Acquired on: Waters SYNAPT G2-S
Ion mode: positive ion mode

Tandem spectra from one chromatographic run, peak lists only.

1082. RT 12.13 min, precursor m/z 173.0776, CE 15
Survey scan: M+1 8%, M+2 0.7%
149.1057:100 131.0486:59 142.0596:51 161.0814:49 120.0795:46 159.0901:45 135.1030:39 144.0818:39 132.0713:37 160.1132:37 108.0681:35 156.0550:31

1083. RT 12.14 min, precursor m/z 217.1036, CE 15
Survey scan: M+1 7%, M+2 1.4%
178.1118:100 132.0823:97 137.0759:87 131.0818:73 117.0666:63 158.0910:60 160.0963:57 163.1008:50 162.0924:47

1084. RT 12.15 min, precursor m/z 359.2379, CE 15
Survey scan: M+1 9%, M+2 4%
359.2358:100 351.8940:8 163.0734:7 320.2642:6 233.1188:6 109.0984:5

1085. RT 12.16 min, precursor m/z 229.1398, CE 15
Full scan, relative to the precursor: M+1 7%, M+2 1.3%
229.1415:100 150.0871:95 190.1051:73 108.1124:70 190.0966:68 167.0692:55 173.0844:55 211.0872:55 148.0950:52 162.1120:52 107.0478:50 173.1049:41 100.9749:39 104.0471:36 189.1072:34

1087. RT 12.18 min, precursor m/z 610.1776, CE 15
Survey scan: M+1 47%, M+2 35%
355.0698:100 266.9972:96 281.0501:76 221.0828:43 356.0680:35 283.0508:21 147.0663:21 357.0642:17 553.7561:12 223.0873:12 144.1773:12 267.9952:11 502.5527:11 207.0316:11 268.0047:11 610.1821:11 128.0038:10 110.1143:10

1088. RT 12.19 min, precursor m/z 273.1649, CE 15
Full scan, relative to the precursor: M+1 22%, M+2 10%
273.1631:100 135.0899:27 146.0805:23 200.9277:22 232.7920:22 145.0731:16 228.2902:16 159.0240:16 215.1617:15 149.0238:14 207.2470:14 166.1448:12 239.9350:12 176.1432:10 238.9380:10 230.1515:10

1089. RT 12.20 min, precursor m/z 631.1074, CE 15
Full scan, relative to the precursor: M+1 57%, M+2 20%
631.1161:100 526.3698:74 542.4858:59 331.8725:36 515.2631:36 141.0507:32 192.9609:32 463.2017:32 547.5098:30

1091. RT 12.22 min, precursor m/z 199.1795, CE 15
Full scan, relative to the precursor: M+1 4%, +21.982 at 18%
174.1023:100 158.0955:48 143.0716:45 152.0046:38

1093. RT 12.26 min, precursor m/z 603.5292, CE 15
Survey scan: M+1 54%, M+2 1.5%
603.5283:100 265.2513:24 581.9565:20 121.0994:20 574.5547:19 408.4866:18 504.3705:18 440.0966:17 318.9839:17 349.3695:14 473.4497:13 508.0784:13 433.1642:13 149.1319:12 151.1469:12 503.5047:12 345.1656:12 596.0411:11

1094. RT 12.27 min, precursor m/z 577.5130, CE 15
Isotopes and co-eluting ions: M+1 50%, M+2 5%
577.5198:100 577.5089:60 502.2161:33 267.0207:25 389.4049:23 358.1432:16 477.8317:16 395.8667:15 153.1255:13 298.2248:13 350.8540:13 357.6769:13 147.1441:13 142.1651:12 140.0369:11 223.0854:11 146.0948:10 553.1723:10

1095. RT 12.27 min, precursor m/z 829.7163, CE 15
829.7147:100 282.0451:32 551.4903:32 517.0645:31 552.5051:29 573.4866:28 274.1607:14 601.5040:12 772.4003:12 741.6407:11 573.4716:11 266.1482:10 699.1490:10 281.0491:9 449.0929:9 667.4409:9 784.5812:9 796.9423:9

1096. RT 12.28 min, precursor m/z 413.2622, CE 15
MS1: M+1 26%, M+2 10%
413.2680:100 194.8478:51 365.2987:35 159.1165:31 404.4908:31 356.1293:27 160.0715:25

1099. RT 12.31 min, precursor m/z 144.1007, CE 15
133.0143:100 144.1004:100 137.1154:95 117.0688:46 113.0871:38 130.8313:38 102.1396:36

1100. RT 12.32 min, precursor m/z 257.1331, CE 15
197.1075:100 241.9150:88 133.1013:79 181.1331:76 177.1402:67 158.0744:64 167.0775:64 107.9558:48 179.1181:45

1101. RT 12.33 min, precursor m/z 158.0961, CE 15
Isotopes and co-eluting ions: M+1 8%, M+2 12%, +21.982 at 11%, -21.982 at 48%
103.8879:100 143.0727:82 129.0694:77

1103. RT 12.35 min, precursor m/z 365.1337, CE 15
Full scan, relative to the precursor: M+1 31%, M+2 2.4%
265.1419:100 309.1260:55 326.9637:55 243.0947:48

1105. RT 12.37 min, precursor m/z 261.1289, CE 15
217.1358:100 222.2559:100 204.9937:81 203.1183:79 240.7987:79 147.1011:77 178.1123:77 160.9540:70 175.1346:70 190.9730:67 151.0976:65 171.0630:65 180.0894:65 147.9485:56 231.2633:56 185.8715:53 239.0346:53 150.1310:49

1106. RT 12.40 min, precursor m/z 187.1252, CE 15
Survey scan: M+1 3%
156.6429:100 156.0790:74 147.0726:54 173.0842:45

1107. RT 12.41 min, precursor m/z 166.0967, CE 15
148.0868:100 123.0790:92 124.0850:66 139.0549:61 154.0637:55 152.0599:47

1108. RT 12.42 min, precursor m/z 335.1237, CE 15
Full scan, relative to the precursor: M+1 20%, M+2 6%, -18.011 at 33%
157.0994:100 230.1910:97 264.1636:82 148.0871:70

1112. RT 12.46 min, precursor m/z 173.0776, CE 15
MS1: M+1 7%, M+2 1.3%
101.0360:100 106.0648:49 159.0632:47 155.0361:45 147.9672:45 158.0751:43 135.0898:43 125.0377:37 143.0720:31

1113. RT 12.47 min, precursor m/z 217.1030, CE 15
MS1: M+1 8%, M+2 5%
217.1017:100 176.1150:52 117.0712:40 161.1060:32 186.1026:31 118.0642:29 162.0867:29 107.0602:28 163.9521:25 211.8484:25 150.0390:23

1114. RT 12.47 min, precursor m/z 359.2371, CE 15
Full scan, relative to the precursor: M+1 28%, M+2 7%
359.2364:100 216.1324:8 188.9879:6 103.0359:5 256.1565:4

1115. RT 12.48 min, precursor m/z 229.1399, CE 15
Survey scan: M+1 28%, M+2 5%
190.0970:100 159.0882:67 185.1021:57 174.0871:55 108.0645:53 157.0916:48 134.0691:37 195.1026:37 128.0113:33 229.1362:30 148.0889:28 187.0991:28 164.1922:27 151.8795:25 157.0799:23

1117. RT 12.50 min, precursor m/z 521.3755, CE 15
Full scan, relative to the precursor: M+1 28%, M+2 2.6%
328.2518:100 355.2798:89 327.8938:83 318.7409:80 521.3777:78 515.4620:69 357.6753:64 498.9917:64 211.8538:62 468.3907:58 203.2359:53 390.2393:53 409.1487:49 307.1881:48 129.9224:47 314.0524:44 418.8971:44 387.2725:42

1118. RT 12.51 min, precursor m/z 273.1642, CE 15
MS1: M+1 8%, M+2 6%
229.1006:100 190.0951:94 193.1770:77 197.0825:74 232.1048:71 201.1383:68 162.1228:67 131.0684:64 204.1725:52 203.0635:48 220.8030:48 273.1632:48

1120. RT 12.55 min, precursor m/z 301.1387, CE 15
143.0603:100 134.0731:77 228.1728:72 260.1939:67 135.1041:54 194.0668:51 262.1469:41 242.1347:38

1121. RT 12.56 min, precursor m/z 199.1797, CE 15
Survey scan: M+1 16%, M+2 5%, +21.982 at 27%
116.0523:100 104.0570:82 158.0965:76 159.0928:76 118.0627:62 143.0688:53 183.0754:47

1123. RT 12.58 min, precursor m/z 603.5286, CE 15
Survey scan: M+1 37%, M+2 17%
603.5288:100 263.2382:23 125.9819:22 318.9268:18 569.5670:18 369.6887:18 324.1902:17 544.5454:17 126.0825:17 292.6992:17 110.0674:16 306.8416:16 427.6559:16 556.5378:15 439.4190:15 259.9153:14 472.9279:14 107.0829:14

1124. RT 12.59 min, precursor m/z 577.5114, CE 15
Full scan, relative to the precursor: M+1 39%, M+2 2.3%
577.5137:100 265.2503:59 409.8311:25 353.6586:23 418.9256:19 122.1055:15 275.9476:14 138.9217:13 513.2051:13 327.2589:11 247.2390:10 566.4929:9 107.0843:9 526.0050:9 109.0995:8
